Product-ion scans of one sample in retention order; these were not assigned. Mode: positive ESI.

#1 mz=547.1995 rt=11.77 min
233.0760 12
234.0760 4
280.8283 3
332.0625 4
337.1053 100
338.1115 14
447.0700 5
469.0885 4
489.1526 3
527.0079 4

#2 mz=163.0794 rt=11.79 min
84.9603 6
89.0623 7
91.0560 6
105.0328 100
106.0352 5
139.9722 5

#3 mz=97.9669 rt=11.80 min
87.0036 88
95.0109 35
96.0069 100

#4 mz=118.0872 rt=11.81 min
112.9552 5
118.0848 100

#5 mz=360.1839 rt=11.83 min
105.0323 11
163.0485 6
163.0744 100
164.0795 11
238.9145 3
262.0054 4
267.8808 5
310.7859 3
314.8773 4
326.8886 4

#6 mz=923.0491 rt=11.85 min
247.9301 40
248.9152 15
250.9129 23
321.9249 19
342.9190 15
453.9542 27
565.9550 25
677.9684 78
789.9886 100
790.9855 29

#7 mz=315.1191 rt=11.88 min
105.0326 12
149.0182 2
149.0587 100
150.0636 10

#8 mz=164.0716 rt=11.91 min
77.0371 7
105.0315 100
121.0910 11
145.0177 6
146.0787 8

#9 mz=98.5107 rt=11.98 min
87.0039 100
88.9476 34
96.0052 32
97.0076 37

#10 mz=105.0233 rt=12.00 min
77.0384 17
78.0378 24
95.0492 100

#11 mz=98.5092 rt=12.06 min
80.9702 17
87.0042 100
88.0016 32
95.0102 39
96.0077 78

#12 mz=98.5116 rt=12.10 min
77.9583 18
77.9977 56
87.0059 46
96.0066 100

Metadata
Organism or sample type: Homo sapiens
Instrument: maXis
Preparation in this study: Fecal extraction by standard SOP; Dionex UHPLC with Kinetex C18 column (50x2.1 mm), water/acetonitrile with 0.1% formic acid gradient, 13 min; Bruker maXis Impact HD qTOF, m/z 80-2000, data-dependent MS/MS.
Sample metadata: material: feces
Data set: Danone fermentation study
